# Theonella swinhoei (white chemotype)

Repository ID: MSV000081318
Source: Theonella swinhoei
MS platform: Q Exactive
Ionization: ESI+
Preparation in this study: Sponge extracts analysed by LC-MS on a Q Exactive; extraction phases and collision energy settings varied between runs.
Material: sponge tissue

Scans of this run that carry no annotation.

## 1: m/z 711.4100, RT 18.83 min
# mass | RelativeIntensity
711.4060 | 999
164.0078 | 194
571.4696 | 164
669.4448 | 79
549.4872 | 75
120.9660 | 73
462.2238 | 16
416.2684 | 16
448.9865 | 15
316.3660 | 13
227.2842 | 13

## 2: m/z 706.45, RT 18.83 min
# mass | RelativeIntensity
671.4123 | 999
395.2415 | 607
221.1166 | 413
672.4169 | 391
495.2565 | 148
496.2632 | 90
298.3324 | 67

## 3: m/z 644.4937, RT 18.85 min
# mass | RelativeIntensity
133.0857 | 999
89.0602 | 838
177.1119 | 248
92.0997 | 117
77.8971 | 63
202.2503 | 58
61.9604 | 48

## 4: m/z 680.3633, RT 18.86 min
# mass | RelativeIntensity
215.1277 | 999
429.2462 | 857
515.3202 | 264
415.8113 | 109
129.0540 | 102
217.0861 | 102
191.1073 | 101
151.0215 | 98

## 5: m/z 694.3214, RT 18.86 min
# mass | RelativeIntensity
191.1064 | 999
321.1692 | 922
322.1712 | 151
192.1095 | 137
235.0961 | 109
69.0704 | 96
105.0336 | 70
253.1060 | 40
149.0233 | 38
167.0333 | 32
469.1871 | 30
465.9889 | 23
259.1152 | 22
244.7603 | 21

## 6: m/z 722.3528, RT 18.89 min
# mass | RelativeIntensity
191.1065 | 999
321.1689 | 868
92.1060 | 151
69.0702 | 85
322.1721 | 83
166.1837 | 73
102.0541 | 70
69.0067 | 65
75.9242 | 65
71.0500 | 63

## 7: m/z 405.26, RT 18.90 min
# mass | RelativeIntensity
405.2604 | 999
212.1179 | 476
313.1441 | 26
195.0919 | 16
92.0999 | 11
403.2600 | 5

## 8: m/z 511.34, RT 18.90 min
# mass | RelativeIntensity
133.0859 | 999
89.0602 | 703
327.2006 | 628
177.1120 | 332
511.3395 | 257
184.0730 | 165
283.1745 | 129
239.1487 | 80
493.3284 | 70
494.3342 | 36
298.1523 | 32
85.0291 | 30
502.9624 | 25
131.0696 | 23

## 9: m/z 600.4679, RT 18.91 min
# mass | RelativeIntensity
89.0602 | 999
133.0859 | 954
177.1124 | 259
415.2528 | 157
134.0894 | 53
128.0145 | 34
463.4640 | 32
107.0704 | 31
82.8672 | 29
370.0006 | 29
495.1507 | 28

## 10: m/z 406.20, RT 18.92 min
# mass | RelativeIntensity
212.1179 | 999
406.2021 | 476
213.1210 | 127
313.1441 | 57
195.0915 | 19
207.2103 | 14
301.7588 | 13
94.0656 | 12
95.0863 | 12
181.1886 | 12
127.0856 | 11
127.8500 | 10

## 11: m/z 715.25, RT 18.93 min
# mass | RelativeIntensity
575.5023 | 999
715.2497 | 433
237.2211 | 32
109.1012 | 26
101.9853 | 19

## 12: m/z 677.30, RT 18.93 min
# mass | RelativeIntensity
191.1064 | 999
192.1098 | 469
321.1689 | 449
426.1988 | 416
427.2011 | 343
451.2220 | 303
450.2181 | 277
235.0960 | 226
322.1718 | 220
236.0984 | 192
105.0337 | 178
425.1948 | 170
641.3213 | 146
193.1125 | 137

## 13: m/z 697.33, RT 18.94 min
# mass | RelativeIntensity
191.1063 | 999
322.1724 | 819
192.1096 | 755
321.1691 | 705
323.1742 | 556
105.0337 | 167
193.1124 | 133
471.1910 | 121
324.1772 | 110
254.1101 | 105
235.0953 | 58
253.1063 | 58
470.1866 | 49
149.0237 | 47

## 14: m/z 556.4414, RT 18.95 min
# mass | RelativeIntensity
89.0602 | 999
133.0859 | 924
177.1121 | 348
371.2269 | 126
92.0997 | 60
327.2018 | 42
87.0444 | 33
134.0892 | 32
283.1743 | 31
372.2295 | 29
221.1386 | 29
144.1858 | 28
107.0709 | 23
153.9862 | 21

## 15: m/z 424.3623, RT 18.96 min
# mass | RelativeIntensity
133.0858 | 999
89.0602 | 928
239.1485 | 743
177.1115 | 164
151.0967 | 118
240.1522 | 115
195.1225 | 82
95.0164 | 69
137.0630 | 62
57.0706 | 37
134.0891 | 35
96.9955 | 32
85.1016 | 29
313.2547 | 28

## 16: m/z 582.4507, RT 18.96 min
# mass | RelativeIntensity
582.4518 | 999
92.1059 | 156
378.4528 | 53
126.9531 | 51
285.7951 | 48
152.9187 | 47
188.8496 | 44

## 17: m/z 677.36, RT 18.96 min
# mass | RelativeIntensity
191.1063 | 999
192.1098 | 641
451.2229 | 491
321.1705 | 381
450.2213 | 370
427.2022 | 353
426.1996 | 284
236.1003 | 251
193.1129 | 239
235.0967 | 238
105.0342 | 224
322.1725 | 175
425.1983 | 141
641.3220 | 94

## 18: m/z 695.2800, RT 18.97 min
# mass | RelativeIntensity
321.1691 | 999
191.1064 | 869
322.1723 | 225
149.0230 | 151
192.1096 | 140
235.0955 | 132
425.1955 | 114
105.0338 | 110
469.1852 | 103
253.1067 | 93
167.0335 | 67
426.1954 | 50
470.1872 | 38
695.2822 | 28

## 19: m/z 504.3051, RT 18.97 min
# mass | RelativeIntensity
447.2481 | 999
327.2882 | 118
429.2375 | 117
92.0994 | 107
448.2533 | 103
133.0857 | 65
299.2538 | 62
168.0805 | 58
56.9417 | 44

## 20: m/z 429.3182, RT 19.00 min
# mass | RelativeIntensity
429.3181 | 999
73.0290 | 167
92.1062 | 162
133.0858 | 67
344.3780 | 41
316.0781 | 38
132.8794 | 38
137.9032 | 35
272.7485 | 34

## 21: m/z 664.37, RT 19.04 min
# mass | RelativeIntensity
607.3901 | 999
551.3282 | 738
608.3954 | 564
552.3293 | 281
609.3967 | 83
92.1061 | 79
612.3515 | 56
133.0864 | 51

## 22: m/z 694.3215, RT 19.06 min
# mass | RelativeIntensity
425.1949 | 999
149.0231 | 840
235.0960 | 331
426.1982 | 234
191.1063 | 163
357.1326 | 146
105.0337 | 72
69.0706 | 65
150.0266 | 51
236.0993 | 41
217.0853 | 35
321.1700 | 31
358.1353 | 30
303.1575 | 29

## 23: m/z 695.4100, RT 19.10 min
# mass | RelativeIntensity
425.1950 | 999
149.0231 | 702
695.4111 | 669
426.1982 | 398
235.0960 | 269
191.1064 | 99
357.1324 | 89
150.0266 | 83
659.2825 | 70
427.2008 | 70
236.0995 | 46
105.0337 | 43
660.2897 | 41
321.1679 | 28

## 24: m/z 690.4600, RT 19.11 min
# mass | RelativeIntensity
549.4879 | 999
543.2946 | 659
550.4901 | 463
599.3580 | 316
221.1169 | 223
544.3007 | 212
395.2417 | 210
267.1225 | 164
323.1847 | 137
600.3605 | 118
561.3049 | 85
367.1384 | 75
396.2460 | 68
237.2212 | 40

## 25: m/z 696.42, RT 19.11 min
# mass | RelativeIntensity
696.4152 | 999
426.1989 | 436
149.0232 | 298
425.1948 | 229
427.2016 | 123
641.3277 | 112
612.3257 | 96
150.0267 | 81
235.0956 | 79
236.1002 | 50
660.2885 | 44
191.1064 | 42
358.1342 | 19
357.1348 | 13

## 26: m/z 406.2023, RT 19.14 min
# mass | RelativeIntensity
212.1180 | 999
406.2027 | 257
213.1212 | 160
313.1440 | 84
195.0914 | 52
94.0656 | 15
314.1483 | 12
119.0604 | 11
89.0602 | 11

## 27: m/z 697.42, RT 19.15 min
# mass | RelativeIntensity
697.4169 | 999
641.3310 | 320
612.3265 | 177
543.3509 | 119
149.0228 | 109
695.4136 | 66
427.2053 | 62
642.3362 | 57
613.3309 | 47
664.4484 | 44
340.3215 | 34
403.1779 | 30

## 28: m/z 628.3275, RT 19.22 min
# mass | RelativeIntensity
543.3489 | 999
544.3519 | 166
89.0602 | 143
133.0859 | 90
132.8950 | 85
165.1039 | 85
339.3289 | 82
438.2272 | 82
235.9819 | 71
66.8801 | 61

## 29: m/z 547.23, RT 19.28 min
# mass | RelativeIntensity
191.1063 | 999
192.1097 | 478
193.1124 | 204
105.0338 | 116
184.0735 | 63
407.2333 | 40
406.2312 | 35
123.0447 | 28
106.0375 | 27
104.1076 | 23
194.1155 | 12

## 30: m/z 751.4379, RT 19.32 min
# mass | RelativeIntensity
751.4376 | 999
73.0290 | 114
668.7056 | 28
447.9840 | 28
516.0496 | 26

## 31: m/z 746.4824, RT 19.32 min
# mass | RelativeIntensity
487.1960 | 999
321.1325 | 802
395.2060 | 759
377.1939 | 700
599.3201 | 682
543.2588 | 637
339.1432 | 574
267.1223 | 556
527.2975 | 407
323.1847 | 371
471.2374 | 326
415.1748 | 292
173.0805 | 277
488.1994 | 259

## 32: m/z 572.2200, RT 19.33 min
# mass | RelativeIntensity
572.2231 | 999
191.1060 | 366
192.1100 | 215
133.0857 | 115
193.1116 | 74
105.0337 | 66
92.1063 | 63
89.0604 | 52
482.2138 | 42
247.0154 | 35
459.7397 | 33
230.9671 | 31
453.5042 | 31
128.0726 | 29

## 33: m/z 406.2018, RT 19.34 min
# mass | RelativeIntensity
212.1178 | 999
406.2022 | 252
213.1213 | 130
313.1450 | 68
149.0231 | 60
195.0919 | 49
314.1479 | 17
119.0606 | 14
94.0655 | 13

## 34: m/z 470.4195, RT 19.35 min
# mass | RelativeIntensity
85.0289 | 999
470.4209 | 863
89.0601 | 78
92.1061 | 70
133.0857 | 70
60.0815 | 69
58.0658 | 66
450.2412 | 64
168.8408 | 61
71.0861 | 55

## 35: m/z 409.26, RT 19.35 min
# mass | RelativeIntensity
333.2030 | 999
334.2073 | 177
195.1233 | 137
391.2467 | 129
373.2348 | 114
89.0603 | 102
392.2514 | 58
409.2567 | 54
297.2614 | 53
92.0994 | 44
353.3253 | 39
133.0869 | 38
315.2717 | 37
95.0165 | 32

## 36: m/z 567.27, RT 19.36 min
# mass | RelativeIntensity
191.1064 | 999
192.1097 | 969
193.1120 | 399
105.0336 | 119
106.0371 | 32
194.1139 | 28
280.9610 | 24
509.2563 | 22
435.2970 | 22
300.0454 | 20
451.4783 | 20

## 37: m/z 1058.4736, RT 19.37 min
# mass | RelativeIntensity
321.1683 | 999
235.0961 | 558
149.0232 | 383
469.1847 | 225
555.2607 | 125
253.1069 | 117
322.1740 | 107
303.1580 | 101
167.0332 | 89
334.0979 | 70
237.8361 | 62
555.5201 | 58
79.0747 | 56
201.0637 | 52

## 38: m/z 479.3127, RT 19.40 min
# mass | RelativeIntensity
479.3112 | 999
461.4261 | 171
423.3746 | 127
462.4297 | 36

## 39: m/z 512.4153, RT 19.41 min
# mass | RelativeIntensity
89.0602 | 999
133.0859 | 693
177.1120 | 195
71.0863 | 182
85.1017 | 161
57.0707 | 153
73.0655 | 70
327.2009 | 58
99.1172 | 51
257.2470 | 46
97.1016 | 30
85.0290 | 30
107.0709 | 26
134.0894 | 26

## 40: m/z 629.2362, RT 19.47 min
# mass | RelativeIntensity
553.2203 | 999
554.2255 | 390
355.0698 | 137
89.0602 | 62
223.0625 | 61
355.1169 | 46
282.0493 | 42
370.0246 | 38
168.2010 | 35
100.8560 | 34

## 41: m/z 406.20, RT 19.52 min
# mass | RelativeIntensity
212.1178 | 999
406.2021 | 474
213.1207 | 131
313.1424 | 83
92.1057 | 36
195.0921 | 20
133.0863 | 20
94.0655 | 17
89.0599 | 14
259.8770 | 12

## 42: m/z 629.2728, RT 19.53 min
# mass | RelativeIntensity
629.2726 | 999
355.0692 | 264
553.2197 | 227
223.0627 | 186
299.0597 | 77
356.0691 | 73
359.0286 | 66
91.0578 | 55
272.9316 | 52
328.0161 | 52
252.2880 | 51
106.8929 | 49
60.0723 | 44

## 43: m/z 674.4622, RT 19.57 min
# mass | RelativeIntensity
323.1850 | 999
267.1223 | 914
415.1747 | 524
471.2373 | 342
433.1849 | 326
527.2999 | 299
324.1875 | 167
528.3051 | 120
268.1256 | 114
416.1767 | 114
92.1000 | 60
472.2424 | 57
379.2465 | 45
434.1863 | 37

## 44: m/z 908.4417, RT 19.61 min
# mass | RelativeIntensity
191.1063 | 999
301.1999 | 779
215.1274 | 331
425.1962 | 290
302.2026 | 102
235.0983 | 94
449.2164 | 81
208.2618 | 67
267.8189 | 61
114.9551 | 59

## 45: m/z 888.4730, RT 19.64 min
# mass | RelativeIntensity
191.1062 | 999
215.1275 | 439
301.2003 | 419
405.2241 | 396
429.2482 | 221
92.1059 | 111
406.2285 | 76
129.0546 | 74
69.0704 | 68
515.3188 | 58
147.0649 | 57
105.0334 | 50
192.1101 | 45
235.0984 | 43

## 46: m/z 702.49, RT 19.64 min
# mass | RelativeIntensity
536.2936 | 999
450.2195 | 766
684.3092 | 720
235.0965 | 462
449.2157 | 408
537.2963 | 322
355.0689 | 308
535.2876 | 257
236.0992 | 236
685.3111 | 223
451.2238 | 111
133.0856 | 111
359.0264 | 97
323.1841 | 86

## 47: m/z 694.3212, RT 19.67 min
# mass | RelativeIntensity
191.1063 | 999
321.1695 | 346
105.0337 | 214
469.1844 | 193
69.0706 | 156
383.1105 | 140
235.0959 | 137
149.0232 | 128
192.1097 | 122
555.2574 | 119
425.1946 | 111
123.0439 | 76
217.0857 | 68
322.1721 | 58

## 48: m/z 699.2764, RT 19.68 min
# mass | RelativeIntensity
699.2755 | 999
449.2147 | 104
535.2900 | 90
235.0960 | 83
191.1059 | 47
517.2801 | 17
683.3031 | 16
321.1679 | 13
685.8771 | 13
259.1680 | 11

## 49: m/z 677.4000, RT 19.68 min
# mass | RelativeIntensity
677.3997 | 999
324.1876 | 191
416.1797 | 113
267.1234 | 113
268.1255 | 103
529.3100 | 68
323.1866 | 62
325.1922 | 56
417.1792 | 55
435.1907 | 54
191.1067 | 53
434.1906 | 52
472.2413 | 43
269.1277 | 39

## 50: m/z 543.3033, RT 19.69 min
# mass | RelativeIntensity
485.3446 | 999
486.3491 | 375
184.0734 | 65
212.2721 | 41
394.0236 | 40
68.9442 | 37

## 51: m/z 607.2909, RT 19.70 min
# mass | RelativeIntensity
607.2903 | 999
547.2709 | 115
548.2682 | 54
492.7315 | 14
580.9613 | 13
386.2721 | 13
390.2960 | 13
280.8455 | 12
249.1377 | 10
67.9486 | 10

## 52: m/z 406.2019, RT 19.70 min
# mass | RelativeIntensity
212.1180 | 999
406.2026 | 271
213.1212 | 131
313.1437 | 61
149.0232 | 40
195.0913 | 40
127.1119 | 28
92.1066 | 25
389.2627 | 13
109.1015 | 12
119.0602 | 11
94.0657 | 11

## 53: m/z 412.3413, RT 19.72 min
# mass | RelativeIntensity
317.2467 | 999
349.2731 | 773
318.2497 | 243
350.2769 | 218
335.2567 | 213
165.1273 | 176
99.0807 | 170
289.2519 | 94
209.1897 | 50
336.2618 | 47
71.0861 | 46
92.0994 | 44
307.2628 | 42
119.0857 | 31

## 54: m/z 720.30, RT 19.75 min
# mass | RelativeIntensity
555.2583 | 999
321.1691 | 935
469.1848 | 521
235.0961 | 430
556.2614 | 403
149.0234 | 331
703.2733 | 261
253.1068 | 236
303.1587 | 202
322.1721 | 167
167.0340 | 165
704.2748 | 133
217.0854 | 110
470.1890 | 101

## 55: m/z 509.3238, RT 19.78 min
# mass | RelativeIntensity
509.3231 | 999
184.0732 | 412
104.1073 | 123
425.1423 | 17
315.1272 | 15
96.9955 | 15
270.0052 | 14

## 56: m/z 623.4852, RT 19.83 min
# mass | RelativeIntensity
623.4845 | 999
367.2452 | 136
334.0852 | 93
314.3631 | 92
554.8635 | 89
73.8843 | 81
50.9746 | 55

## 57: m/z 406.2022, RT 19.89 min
# mass | RelativeIntensity
212.1179 | 999
406.2017 | 259
213.1216 | 127
313.1437 | 108
195.0921 | 33
314.1482 | 15
339.9325 | 12
149.0232 | 10
119.0606 | 10

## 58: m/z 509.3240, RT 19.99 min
# mass | RelativeIntensity
509.3237 | 999
184.0730 | 702
104.1074 | 178
92.1068 | 49
240.2393 | 25
82.0970 | 23
96.9959 | 22
103.9703 | 21
53.0565 | 18

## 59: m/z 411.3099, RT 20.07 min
# mass | RelativeIntensity
361.2731 | 999
137.0595 | 387
362.2774 | 276
92.0992 | 220
95.0860 | 87
333.2787 | 79
315.2678 | 77
147.1163 | 59
374.3081 | 57
343.2607 | 48
149.1321 | 48
263.1998 | 47
359.3153 | 45
173.8899 | 41

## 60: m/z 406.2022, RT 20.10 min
# mass | RelativeIntensity
212.1181 | 999
406.2024 | 255
213.1220 | 121
313.1436 | 55
195.0917 | 45
237.1459 | 42
94.0658 | 17
314.1477 | 14
300.9019 | 13
198.0973 | 13
396.3546 | 12
132.9208 | 12
149.0230 | 11
336.7977 | 11

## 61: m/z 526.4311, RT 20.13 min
# mass | RelativeIntensity
133.0859 | 999
89.0602 | 959
177.1121 | 272
327.2004 | 244
134.0890 | 38
239.1507 | 30
85.0289 | 28
283.1752 | 25
90.0639 | 25
85.1015 | 23
107.0704 | 22
131.0701 | 21
516.3250 | 20
178.1144 | 20

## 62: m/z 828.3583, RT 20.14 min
# mass | RelativeIntensity
191.1063 | 999
425.1938 | 345
105.0335 | 246
221.1160 | 237
357.1324 | 132
455.2073 | 93
470.7679 | 73
99.0808 | 73
753.8392 | 65
69.0704 | 50

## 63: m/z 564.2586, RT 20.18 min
# mass | RelativeIntensity
191.1063 | 999
425.1949 | 232
105.0337 | 156
192.1097 | 113
357.1325 | 86
69.0705 | 80
426.1979 | 66
235.0961 | 40
123.0442 | 27
358.1362 | 17
217.0857 | 16
106.0369 | 12

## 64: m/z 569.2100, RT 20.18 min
# mass | RelativeIntensity
569.2136 | 999
133.0858 | 123
89.0602 | 101
191.1063 | 56
177.1119 | 52
371.2266 | 51
184.0734 | 8
105.0338 | 7
104.1073 | 5

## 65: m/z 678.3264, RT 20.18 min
# mass | RelativeIntensity
191.1064 | 999
325.1430 | 727
105.0337 | 365
326.1454 | 203
511.2414 | 73
539.2587 | 61
192.1099 | 50
81.0704 | 40
481.8905 | 38
373.2881 | 33
518.0765 | 32

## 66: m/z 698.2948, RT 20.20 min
# mass | RelativeIntensity
191.1062 | 999
325.1425 | 597
105.0337 | 377
192.1098 | 111
326.1465 | 85
69.0703 | 35
81.0703 | 24
406.1452 | 24
558.7890 | 23
69.0972 | 21
263.8163 | 21
91.9080 | 19
60.9563 | 18

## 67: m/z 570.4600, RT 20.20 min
# mass | RelativeIntensity
133.0859 | 999
191.1065 | 831
89.0602 | 748
177.1122 | 397
371.2263 | 366
192.1097 | 133
105.0335 | 123
184.0736 | 57

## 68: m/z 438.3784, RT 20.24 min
# mass | RelativeIntensity
133.0859 | 999
89.0602 | 988
239.1485 | 803
177.1119 | 170
151.0964 | 115
240.1514 | 83
195.1224 | 78
134.0889 | 77
90.0634 | 41
107.0705 | 41
85.1016 | 21
71.0862 | 19
421.3577 | 16
57.0706 | 15

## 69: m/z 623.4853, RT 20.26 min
# mass | RelativeIntensity
623.4837 | 999
367.2413 | 79
74.0971 | 67
561.0216 | 64
448.6891 | 60
428.5120 | 55
144.1377 | 52
88.9808 | 51

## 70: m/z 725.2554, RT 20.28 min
# mass | RelativeIntensity
725.2548 | 999
92.1067 | 275
263.8937 | 45
368.2383 | 44
248.7174 | 43
195.1045 | 42
129.1624 | 38

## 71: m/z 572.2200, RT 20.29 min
# mass | RelativeIntensity
572.2231 | 999
89.0602 | 685
133.0856 | 625
372.2290 | 107
134.0890 | 91
371.2267 | 86
177.1114 | 76
191.1057 | 69
192.1099 | 64
388.8340 | 60
329.9624 | 59
184.0734 | 54
250.9604 | 51
111.0094 | 49

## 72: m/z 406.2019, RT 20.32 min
# mass | RelativeIntensity
212.1178 | 999
406.2017 | 284
213.1213 | 138
313.1423 | 85
195.0921 | 36
119.0610 | 18
94.0657 | 12
330.9506 | 12
371.2518 | 11
392.1163 | 10

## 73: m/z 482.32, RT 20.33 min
# mass | RelativeIntensity
89.0601 | 999
133.0858 | 911
283.1746 | 904
177.1118 | 404
327.2884 | 165
284.1782 | 110
195.1226 | 96
239.1492 | 67
134.0893 | 37
71.0862 | 31
178.1158 | 30
104.1071 | 30
90.0637 | 26
328.2926 | 23

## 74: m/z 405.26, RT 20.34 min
# mass | RelativeIntensity
212.1179 | 999
405.2598 | 173
313.1441 | 89
319.1868 | 18
92.1071 | 15
195.0911 | 15

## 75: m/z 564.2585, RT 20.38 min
# mass | RelativeIntensity
191.1063 | 999
425.1946 | 407
105.0337 | 210
192.1098 | 122
426.1974 | 121
357.1325 | 114
69.0704 | 96
123.0443 | 29
235.0961 | 21
217.0853 | 16
303.1596 | 16
522.7212 | 16
205.1844 | 13
382.7820 | 12

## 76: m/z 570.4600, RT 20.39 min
# mass | RelativeIntensity
133.0859 | 999
89.0602 | 739
371.2267 | 408
177.1118 | 393
283.1744 | 76
221.1382 | 58
134.0893 | 55
327.2019 | 32
87.0445 | 23
372.2315 | 22
178.1158 | 19
191.1061 | 19
239.1483 | 17
184.0733 | 16

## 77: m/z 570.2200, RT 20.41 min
# mass | RelativeIntensity
133.0858 | 999
89.0601 | 856
371.2265 | 405
177.1122 | 367
570.2165 | 154
221.1380 | 70
327.2007 | 66
372.2317 | 62
134.0891 | 33
87.0447 | 29
283.1742 | 28
131.0703 | 25
184.0737 | 23
191.1067 | 18

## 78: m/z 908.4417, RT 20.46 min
# mass | RelativeIntensity
191.1063 | 999
235.0962 | 302
321.1685 | 294
449.2162 | 264
535.2899 | 214
405.2264 | 187
105.0337 | 72
92.0990 | 71
425.1964 | 57
149.0224 | 54
539.3544 | 46
69.0707 | 44
684.3124 | 43
192.1088 | 42

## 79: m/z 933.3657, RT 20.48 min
# mass | RelativeIntensity
933.3624 | 999
92.0997 | 200
342.8879 | 77
772.6904 | 74
223.7821 | 71
428.1067 | 71
287.1326 | 69
297.0475 | 65
227.7882 | 62

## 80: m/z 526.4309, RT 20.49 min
# mass | RelativeIntensity
133.0858 | 999
89.0601 | 882
177.1118 | 224
327.2000 | 214
283.1754 | 36
134.0895 | 29
239.1475 | 28
473.2524 | 27
85.0289 | 25
423.9214 | 23
456.6998 | 22
114.0660 | 21

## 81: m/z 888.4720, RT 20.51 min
# mass | RelativeIntensity
191.1064 | 999
449.2160 | 438
235.0960 | 404
215.1273 | 209
405.2267 | 109
639.3203 | 79
425.1950 | 78
663.3315 | 77
450.2216 | 72
105.0336 | 71
429.2453 | 56
664.3388 | 53
301.2005 | 53
756.8250 | 53

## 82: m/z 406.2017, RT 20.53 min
# mass | RelativeIntensity
212.1180 | 999
406.2025 | 232
213.1211 | 125
313.1447 | 75
195.0919 | 30
119.0610 | 25
149.0236 | 24
314.1475 | 11

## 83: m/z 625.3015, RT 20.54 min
# mass | RelativeIntensity
625.3022 | 999
565.2804 | 122
623.4797 | 85
552.2681 | 75
189.1612 | 65
311.2159 | 62
128.8705 | 61
494.7530 | 56
115.0473 | 53
114.0780 | 52

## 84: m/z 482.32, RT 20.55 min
# mass | RelativeIntensity
133.0858 | 999
283.1743 | 997
89.0601 | 933
177.1120 | 409
327.2881 | 230
284.1775 | 135
239.1485 | 90
195.1225 | 64
134.0888 | 36
90.0636 | 31
74.0969 | 27
151.0960 | 22
328.2894 | 20
76.0765 | 18

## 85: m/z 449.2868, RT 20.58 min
# mass | RelativeIntensity
449.2853 | 999
226.1250 | 46
85.9693 | 38
207.1262 | 38
94.9260 | 36
298.2151 | 36

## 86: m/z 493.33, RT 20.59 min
# mass | RelativeIntensity
493.3277 | 999
270.2430 | 294
363.1698 | 126
420.2358 | 44
485.1749 | 39
406.3045 | 38
352.8788 | 35
419.2339 | 35
290.2473 | 34
264.7769 | 32
73.0827 | 27

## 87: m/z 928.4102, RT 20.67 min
# mass | RelativeIntensity
425.1950 | 999
235.0960 | 688
149.0230 | 606
321.1688 | 509
191.1064 | 366
426.1999 | 223
659.2823 | 191
357.1318 | 167
69.0706 | 108
105.0336 | 80
217.0859 | 74
92.1065 | 73
322.1727 | 45
660.2901 | 41

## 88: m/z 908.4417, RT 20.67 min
# mass | RelativeIntensity
149.0231 | 999
235.0960 | 619
191.1062 | 562
639.3159 | 415
425.1943 | 347
321.1680 | 136
449.2172 | 135
640.3181 | 132
105.0335 | 128
303.1577 | 119
236.0997 | 113
301.1993 | 67
553.2437 | 63
357.1309 | 60

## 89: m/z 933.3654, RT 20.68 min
# mass | RelativeIntensity
933.3660 | 999
92.0991 | 201
306.1769 | 79
132.9387 | 76
258.2595 | 73
214.2035 | 69
107.1217 | 62

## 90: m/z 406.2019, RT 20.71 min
# mass | RelativeIntensity
212.1178 | 999
406.2027 | 271
213.1209 | 147
313.1436 | 75
195.0909 | 38
119.0606 | 35
94.0656 | 14
314.1464 | 13
154.1298 | 10
114.0674 | 10
247.0667 | 10

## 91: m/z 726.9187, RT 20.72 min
# mass | RelativeIntensity
684.9326 | 999
684.4294 | 961
107.9668 | 517
685.4336 | 391
502.4364 | 55
224.8151 | 49
